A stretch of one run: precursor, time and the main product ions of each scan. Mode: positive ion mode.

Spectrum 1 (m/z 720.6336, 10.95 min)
strong (>30%): 283.2607
medium (5-30%): 284.2643 307.2595 720.6333 285.2701
weak (<5%): 717.4816 183.2066 309.2773 145.0989 308.2625

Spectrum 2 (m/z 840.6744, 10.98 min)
strong (>30%): 227.1956
medium (5-30%): 840.6685 228.2003 737.4965 837.6438 212.1473 664.6249 682.6293
weak (<5%): 679.4604 315.2851

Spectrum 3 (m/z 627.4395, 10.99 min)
strong (>30%): 505.3310 233.1725 563.3786 175.1296 117.0874 447.2911 389.2450 186.1210 621.4161 625.4694

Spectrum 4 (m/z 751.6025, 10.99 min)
strong (>30%): 751.6036 227.1971
medium (5-30%): 309.2734 228.1986 310.2780 749.5552 177.1119
weak (<5%): 748.5659 183.2085 469.2814

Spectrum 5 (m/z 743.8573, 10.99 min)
strong (>30%): 309.2752 175.1308 117.0880
medium (5-30%): 741.5684 99.0760 563.3715 157.1172 621.4140 233.1713 115.0711

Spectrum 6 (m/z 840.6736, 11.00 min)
strong (>30%): 227.1966
medium (5-30%): 840.6725 228.2013 115.0709 664.6241 682.6322 117.0852 795.5370 838.6267 280.2615

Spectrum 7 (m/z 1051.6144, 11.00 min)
strong (>30%): 1051.6194
medium (5-30%): 1049.6012
weak (<5%): 640.2266 177.0770 453.0164 454.0284 1049.3813 137.1303 491.1006 1036.7698

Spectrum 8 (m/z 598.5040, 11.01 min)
strong (>30%): 443.3474
medium (5-30%): 444.3497 151.1060 319.1830 179.1029 261.1806 315.1546 485.3544 317.1679 123.0749

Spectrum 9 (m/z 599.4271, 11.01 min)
strong (>30%): 319.1854 443.3477
medium (5-30%): 444.3527 151.1097 315.1561 599.4293 317.1672 279.1921 205.0805 485.3590

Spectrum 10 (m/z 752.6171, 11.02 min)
strong (>30%): 227.1977 752.6083
medium (5-30%): 749.5924 271.2213 228.1982 89.0554 750.5987 469.2861 177.1079
weak (<5%): 133.0837

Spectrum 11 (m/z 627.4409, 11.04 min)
strong (>30%): 175.1288 447.2909 505.3323 233.1722 117.0866 389.2471 621.4184 563.3746 157.1181 380.2442

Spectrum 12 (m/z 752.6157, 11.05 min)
strong (>30%): 227.1967 752.6104
medium (5-30%): 228.2009 749.5835 749.5348 750.5522
weak (<5%): 253.2146 177.1075 317.1777 291.1929

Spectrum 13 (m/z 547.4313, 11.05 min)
strong (>30%): 235.1263 547.4273
medium (5-30%): 545.4170 233.1089 236.1314 337.1022 223.1302 217.1110 121.0897 261.1432

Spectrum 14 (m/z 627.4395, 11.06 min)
strong (>30%): 505.3323 447.2891 563.3788 389.2480 117.0858 621.4186 175.1282 233.1730 215.1417 186.1216

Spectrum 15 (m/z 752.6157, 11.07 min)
strong (>30%): 227.1971 752.6102
medium (5-30%): 228.2007 133.0804
weak (<5%): 315.2841 284.2587 748.5715 359.2738 749.5777 311.2875

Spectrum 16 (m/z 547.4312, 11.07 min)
strong (>30%): 235.1262 547.4351
medium (5-30%): 236.1247 199.1649 545.4096 261.1407 413.2805 105.0712 223.1254 289.1544

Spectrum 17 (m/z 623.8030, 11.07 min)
strong (>30%): 175.1293 117.0864 389.2467 447.2920 505.3293 233.1726 563.3771 291.2132 621.4166
medium (5-30%): 215.1420

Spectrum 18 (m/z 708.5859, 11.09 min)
strong (>30%): 365.1335 708.5802 227.1990
medium (5-30%): 366.1372 705.5575
weak (<5%): 245.1536 228.2049 367.1346 427.2464 315.2917

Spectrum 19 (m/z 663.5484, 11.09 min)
strong (>30%): 663.5510 227.1972
medium (5-30%): 661.5471 660.4869 661.4859 376.2195 310.2792 151.1143 283.2591 223.1689

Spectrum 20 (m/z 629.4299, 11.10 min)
strong (>30%): 283.2604 629.4321 389.2477 447.2895 563.3759 627.4643
medium (5-30%): 621.4211 505.3344 186.1212 175.1288

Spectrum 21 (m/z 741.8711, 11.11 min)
strong (>30%): 175.1294 233.1746 117.0873 739.5670 505.3310 389.2480 467.3040 621.4151 447.2936 679.4491

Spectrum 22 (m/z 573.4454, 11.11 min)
strong (>30%): 261.1411 573.4452
medium (5-30%): 411.3597 289.1761 337.0960 365.1391 412.3663 261.1099 571.4255
weak (<5%): 283.2591

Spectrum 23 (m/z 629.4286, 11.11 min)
strong (>30%): 283.2596 627.4583 447.2924 505.3324 389.2477
medium (5-30%): 233.1717 563.3769 175.1287 621.4169 438.2831

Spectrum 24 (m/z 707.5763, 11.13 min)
strong (>30%): 707.5765 227.1969 365.1344
medium (5-30%): 310.2813 366.1367 228.2043
weak (<5%): 309.2774 177.1098 311.2890 705.5479

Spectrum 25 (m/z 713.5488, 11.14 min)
strong (>30%): 713.5531
medium (5-30%): 711.5340 711.5726 227.1936 645.4482 710.5713 228.2005 401.2271
weak (<5%): 417.2300 709.5883

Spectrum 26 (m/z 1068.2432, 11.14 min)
strong (>30%): 1068.2440 557.4165
medium (5-30%): 513.3925 165.0909 1065.5928 149.0948 1065.7682 376.2578 514.4041 101.0573

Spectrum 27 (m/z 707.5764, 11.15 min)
strong (>30%): 707.5780 227.1974 365.1347
medium (5-30%): 310.2794 366.1412 228.2009 309.2737
weak (<5%): 133.0818 705.5217 311.2932

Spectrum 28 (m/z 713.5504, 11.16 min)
strong (>30%): 713.5542
medium (5-30%): 227.1940 711.5212 710.5844 709.5707 711.5900 643.4775 307.2755 135.1092 228.2036

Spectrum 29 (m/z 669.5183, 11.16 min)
strong (>30%): 669.5161
medium (5-30%): 385.2358 387.2467 667.4897 667.5144 365.1313 387.2174 383.2172 445.3565 667.9713

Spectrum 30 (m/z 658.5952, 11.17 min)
strong (>30%): 309.2761
medium (5-30%): 310.2779 403.2456 373.2341 345.1992 655.4898 365.1409
weak (<5%): 404.2472 656.4869 135.1102

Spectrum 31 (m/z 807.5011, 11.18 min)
strong (>30%): 493.3839 337.1025
medium (5-30%): 494.3887
weak (<5%): 495.3910 381.2614 338.1061

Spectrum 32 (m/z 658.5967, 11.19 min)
strong (>30%): 309.2766
medium (5-30%): 310.2772 345.1982 375.2116 345.2357 656.4891 309.2432
weak (<5%): 373.2300 311.2997 233.0807

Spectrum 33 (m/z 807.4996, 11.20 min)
strong (>30%): 493.3837 494.3865
medium (5-30%): 337.1010 381.2572 338.1079 495.3859

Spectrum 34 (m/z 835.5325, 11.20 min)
strong (>30%): 493.3856 365.1333
medium (5-30%): 494.3883 366.1375
weak (<5%): 175.1262 381.2610 309.2774 495.3999 115.0691 291.2129

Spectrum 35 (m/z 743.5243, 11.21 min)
strong (>30%): 309.2752 741.5516 175.1297 117.0853
medium (5-30%): 233.1733 447.2853 115.0692 737.5042 621.4211 157.1194

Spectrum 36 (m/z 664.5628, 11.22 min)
strong (>30%): 227.1976 664.5551
medium (5-30%): 228.2012 383.2159 661.4970 365.1353 183.0938
weak (<5%): 662.5233 89.0551 325.2104

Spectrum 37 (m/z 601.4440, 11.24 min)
strong (>30%): 317.1704 319.1852 601.4471 599.4625 365.1332 343.2157
medium (5-30%): 315.1571 318.1694 599.4197 443.3412

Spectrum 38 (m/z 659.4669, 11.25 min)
strong (>30%): 309.2774 659.4664
medium (5-30%): 310.2804 375.2121 657.5144 345.2003
weak (<5%): 233.0729 231.0599 346.2020 373.2333

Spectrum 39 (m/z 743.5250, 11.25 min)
strong (>30%): 309.2761
medium (5-30%): 117.0840 741.5420 291.2146 679.4584 175.1310 563.3782 186.1251 233.1670 273.1825

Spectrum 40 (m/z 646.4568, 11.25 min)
strong (>30%): 643.4907 644.4987 337.1023 233.1734 447.2902 389.2522 387.2496 503.3126
medium (5-30%): 505.3354 621.4145

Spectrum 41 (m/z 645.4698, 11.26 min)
strong (>30%): 643.4908 645.4687 175.1320
medium (5-30%): 233.1729 447.2883 117.0874 387.2443 115.0716 215.1431 445.2731

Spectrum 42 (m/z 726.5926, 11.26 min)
strong (>30%): 726.5950
medium (5-30%): 262.2488 723.5675 331.1924 724.5862 417.2218 107.0804 309.2667 724.5458 722.5633

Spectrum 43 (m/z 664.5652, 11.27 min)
strong (>30%): 227.1970
medium (5-30%): 228.2027 383.2172 661.4825
weak (<5%): 662.4657 662.5042 661.5305 283.2629 229.1547 599.4615

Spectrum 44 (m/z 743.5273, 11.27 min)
strong (>30%): 309.2759
medium (5-30%): 741.5432 233.1748 175.1281 679.4559 389.2461 447.2881 740.5894 310.2796 215.1625

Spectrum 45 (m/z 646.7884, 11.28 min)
strong (>30%): 337.1020 175.1285 644.4913 505.3351 621.4204 643.4886 117.0868 389.2490
medium (5-30%): 233.1763 563.3748

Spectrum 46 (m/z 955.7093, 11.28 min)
strong (>30%): 175.1286 233.1716 955.7025 244.1655 117.0867 157.1188 291.2097 215.1424 465.3366 447.2937

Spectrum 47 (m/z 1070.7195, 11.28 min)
strong (>30%): 1070.7190 1067.7427 1068.2540 1068.7332
medium (5-30%): 513.3899 558.4182 293.1349 131.0722 1007.1260 493.3826

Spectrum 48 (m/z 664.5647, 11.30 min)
strong (>30%): 227.1985 664.5563
medium (5-30%): 228.1999 229.1973 325.1971
weak (<5%): 661.4879 662.5024 383.2172 233.1527 121.1015

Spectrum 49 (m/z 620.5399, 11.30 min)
strong (>30%): 227.1982
medium (5-30%): 307.1852 319.1855 165.0857 228.1959 617.4777
weak (<5%): 327.2320 339.1941 85.1149 337.1090

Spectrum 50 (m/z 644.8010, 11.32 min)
strong (>30%): 175.1290 505.3345 447.2955 233.1706 117.0867 621.4153 563.3724 387.2324 389.2486 291.2131

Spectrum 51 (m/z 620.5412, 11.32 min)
strong (>30%): 227.1960
medium (5-30%): 307.1870 228.1985 308.1828 319.1863 617.4664
weak (<5%): 337.1022 618.4863 133.0799 149.0797

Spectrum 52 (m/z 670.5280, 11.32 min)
strong (>30%): 670.5288
medium (5-30%): 387.2465 383.2130 365.1370 385.2386 668.4893 667.4897 388.2589
weak (<5%): 325.2050 444.3426

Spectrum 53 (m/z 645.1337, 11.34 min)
strong (>30%): 175.1294 563.3740 643.4744 233.1705 447.2924 157.1194 505.3305 117.0860 621.4166 389.2502

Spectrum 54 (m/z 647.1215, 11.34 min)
strong (>30%): 337.1017 233.1711 447.2914
medium (5-30%): 175.1289 389.2466 563.3713 621.4164 505.3324 273.1786 645.4781

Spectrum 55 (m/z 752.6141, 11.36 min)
strong (>30%): 752.6102 227.1976
medium (5-30%): 467.2729 469.2943 749.6369 228.1950 205.1467 750.5825 95.0809 750.5309

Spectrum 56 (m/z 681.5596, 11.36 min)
strong (>30%): 365.1333 681.5602 337.1016
medium (5-30%): 366.1354 401.2267 338.1021 679.5452
weak (<5%): 361.2377 367.1400 284.2614

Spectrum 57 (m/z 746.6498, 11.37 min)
strong (>30%): 309.2764
medium (5-30%): 310.2786 744.8376 746.6401 744.5844 743.5673 622.4146
weak (<5%): 677.6006 351.2236 743.5311

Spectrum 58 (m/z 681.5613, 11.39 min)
strong (>30%): 365.1336 681.5628 337.1020
medium (5-30%): 366.1379 401.2275 361.2344 679.5465 338.1070
weak (<5%): 367.1387 283.2625

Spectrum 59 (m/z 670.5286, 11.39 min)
strong (>30%): 670.5272
medium (5-30%): 389.2272 383.2143 667.4888 668.4896 387.2499 365.1421 147.1121 167.1054 123.0781

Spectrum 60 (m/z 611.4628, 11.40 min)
strong (>30%): 327.1933 611.4605 309.2766 329.2034
medium (5-30%): 457.3627 301.1707 609.4999 165.0881 357.2446 609.4364

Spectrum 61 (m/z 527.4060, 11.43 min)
strong (>30%): 527.3996 215.1005 243.1330
medium (5-30%): 217.1144 216.1057 335.2881 184.8879 524.4343 233.1123 135.1076

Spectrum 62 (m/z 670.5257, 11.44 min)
strong (>30%): 670.5269 389.2285
medium (5-30%): 667.5000 607.4677 387.2495 383.2171 385.2335 667.5475 648.1220 323.1937

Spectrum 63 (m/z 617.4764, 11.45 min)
strong (>30%): 227.1974 319.1860
medium (5-30%): 309.2776 307.1873 617.4713 228.2009 471.3823 320.1901
weak (<5%): 305.1730 207.1308

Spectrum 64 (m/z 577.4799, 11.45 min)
strong (>30%): 227.1977
medium (5-30%): 228.2010 577.4813 133.0961 575.4631 319.2235 337.1023 183.0956 125.0918 255.2241

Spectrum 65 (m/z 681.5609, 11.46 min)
strong (>30%): 365.1334 681.5629 337.1018 366.1370
medium (5-30%): 401.2282 297.1668 338.1079 283.2607 284.2650 679.5458

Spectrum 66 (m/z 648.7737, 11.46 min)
strong (>30%): 337.1021
medium (5-30%): 648.7730 447.2881 389.2504 621.4185 563.3724 338.1051 505.3340 175.1283 467.3096

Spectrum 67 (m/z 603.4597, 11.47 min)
strong (>30%): 319.1849
medium (5-30%): 603.4583 320.1878 601.4697 365.1333 347.2178
weak (<5%): 600.4504 291.1519 305.1680 321.1937

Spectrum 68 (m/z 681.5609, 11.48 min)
strong (>30%): 365.1342 681.5612 337.1031
medium (5-30%): 366.1357 338.1039 284.2621 401.2243
weak (<5%): 297.1674 679.5384 279.1583

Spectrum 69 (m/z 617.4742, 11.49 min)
strong (>30%): 227.1971 319.1853
medium (5-30%): 309.2807 617.4730 307.1863 320.1930 303.1522 471.3858 305.1699 228.1962

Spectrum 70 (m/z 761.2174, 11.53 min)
strong (>30%): 184.0706 175.1274 117.0860 759.5803
medium (5-30%): 233.1680 157.1169 445.2332 505.3311 409.2612 331.2235

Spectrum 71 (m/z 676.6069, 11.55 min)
strong (>30%): 283.2606 365.1338 337.1026
medium (5-30%): 284.2636 366.1385 389.2285
weak (<5%): 674.5000 338.1041 609.4854 673.5073

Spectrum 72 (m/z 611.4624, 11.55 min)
strong (>30%): 611.4673 309.2745 299.1619 327.2248 609.4893
medium (5-30%): 327.1893 267.1520 303.1870 301.1774 608.4187

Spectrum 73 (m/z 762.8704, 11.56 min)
strong (>30%): 184.0703 760.5807 117.0858 175.1272 233.1723 447.2914 505.3391
medium (5-30%): 679.4600 157.1196 621.4150

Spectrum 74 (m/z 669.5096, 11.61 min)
strong (>30%): 669.5116 385.2331 386.2354
medium (5-30%): 667.4885 387.2474 365.1310 388.2578 648.4443 648.1039 343.2171

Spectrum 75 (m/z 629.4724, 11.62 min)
strong (>30%): 317.1696 283.2596
medium (5-30%): 629.4717 318.1735 626.5023 345.2007 627.4977
weak (<5%): 284.2609 319.1788 346.2028

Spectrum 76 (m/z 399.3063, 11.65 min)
strong (>30%): 399.3079
medium (5-30%): 229.1848 109.0608 93.0660 234.1852 197.1135 142.9352 215.1757 177.1527 109.0994

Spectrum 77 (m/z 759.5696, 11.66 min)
strong (>30%): 184.0702 175.1295 757.5719 233.1711 117.0876 759.5668 505.3342 445.2252 157.1192 389.2463

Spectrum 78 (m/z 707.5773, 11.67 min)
strong (>30%): 707.5766 365.1339
medium (5-30%): 366.1379
weak (<5%): 309.2767 704.5227 310.2802 705.5457 227.1977 117.0857 133.0994

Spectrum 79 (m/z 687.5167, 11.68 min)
strong (>30%): 401.2260 685.4981 687.5200
medium (5-30%): 403.2489 402.2371 684.5405
weak (<5%): 667.4451 471.3830 207.1349 198.1459

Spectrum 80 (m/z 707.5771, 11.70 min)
strong (>30%): 707.5767 365.1343
medium (5-30%): 366.1380 367.1359 310.2772
weak (<5%): 704.5024 199.1468 309.2750 155.1080 704.5461

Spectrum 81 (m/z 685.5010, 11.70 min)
strong (>30%): 401.2272 685.4980 403.2419 682.5621
medium (5-30%): 683.5657 402.2301 404.2445 387.2469 443.3496 682.5159

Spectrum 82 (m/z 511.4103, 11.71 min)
strong (>30%): 227.1374 511.4116
medium (5-30%): 228.1425
weak (<5%): 307.2569 229.1391 105.0645 135.1131

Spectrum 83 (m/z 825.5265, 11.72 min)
strong (>30%): 337.1028 511.4092
medium (5-30%): 227.1366 512.4187 338.1035 255.2270
weak (<5%): 821.6173 333.2033 823.6689 283.2631

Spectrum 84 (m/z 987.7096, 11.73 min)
strong (>30%): 987.7108 175.1292 985.2312 984.6353
medium (5-30%): 233.1724 985.7391 984.7250 985.1619 983.6881 985.6725

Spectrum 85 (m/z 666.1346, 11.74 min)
strong (>30%): 663.5530 664.5562
medium (5-30%): 175.1290 233.1727 447.2866 563.3763 117.0836 291.2152 505.3324 157.1192

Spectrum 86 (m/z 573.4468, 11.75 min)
strong (>30%): 227.1962 573.4473 233.1120
medium (5-30%): 291.1923 261.1429 337.1021 263.1636 261.1051 228.2030 234.1200

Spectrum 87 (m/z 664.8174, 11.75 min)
strong (>30%): 175.1286 447.2896 233.1730 505.3358 117.0860 621.4146 563.3760 365.1311 157.1174 302.2077

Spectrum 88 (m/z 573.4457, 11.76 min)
strong (>30%): 227.1970 573.4495
medium (5-30%): 291.1878 233.1110 261.1430 337.1043 234.1131 263.1600 283.2605 365.1417

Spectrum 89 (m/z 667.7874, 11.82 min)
strong (>30%): 667.7834 664.5541 665.5517 563.3723 621.4172 505.3336 447.2901 389.2482
medium (5-30%): 117.0882 157.1169

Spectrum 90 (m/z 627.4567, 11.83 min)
strong (>30%): 471.3805 625.4989 319.1882 472.3835
medium (5-30%): 317.1668 627.4492 341.2054 151.1082 513.3876 185.1248

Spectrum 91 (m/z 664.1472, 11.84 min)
strong (>30%): 175.1288 233.1701 447.2917 117.0875 389.2509 505.3330 563.3718 621.4098 267.1544 157.1184

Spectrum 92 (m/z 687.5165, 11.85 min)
strong (>30%): 687.5123 403.2403 667.7892 684.5487
medium (5-30%): 685.5443 685.5032 283.2602 404.2498 443.3480 683.5391

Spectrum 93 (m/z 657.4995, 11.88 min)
strong (>30%): 309.2755 655.5273
medium (5-30%): 657.5013 310.2764 371.2544 175.1294 459.3645 233.1753
weak (<5%): 285.1816 447.2941

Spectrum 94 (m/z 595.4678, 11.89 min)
strong (>30%): 593.5110 311.1962
medium (5-30%): 595.4678 312.1988
weak (<5%): 135.1172

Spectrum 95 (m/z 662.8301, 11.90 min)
strong (>30%): 233.1734 175.1284 389.2480 447.2914 621.4183 117.0882 505.3313 310.2814 380.2452 563.3765

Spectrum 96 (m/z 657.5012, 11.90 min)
strong (>30%): 309.2762 657.5061 310.2795
medium (5-30%): 655.5037 117.0871 233.1722 373.2347 511.4103 371.2504 621.4212

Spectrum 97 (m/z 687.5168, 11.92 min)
strong (>30%): 403.2444 687.5144 685.4877 685.5315
medium (5-30%): 401.2258 667.7849 109.0981 297.2760 375.2212 283.2656

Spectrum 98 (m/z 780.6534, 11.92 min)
strong (>30%): 255.2281
medium (5-30%): 256.2289 780.6532 283.2597 133.0807 778.6245 777.5754 146.9804 777.7025 778.5682

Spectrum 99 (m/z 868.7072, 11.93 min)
strong (>30%): 255.2280 868.7072
medium (5-30%): 866.6828 865.6483 256.2299 865.6948 133.0803 330.2184 457.3577 217.1972

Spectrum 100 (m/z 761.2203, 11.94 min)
strong (>30%): 175.1311 233.1727 117.0871 184.0686 447.2863 679.4598 186.1205 291.2141 157.1242 737.5027

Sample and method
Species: Homo sapiens
Instrument: maXis
Study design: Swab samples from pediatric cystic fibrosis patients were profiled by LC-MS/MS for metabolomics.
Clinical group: pediatric cystic fibrosis
Method: maXis LC-MS/MS
Project: Pediatric CF samples
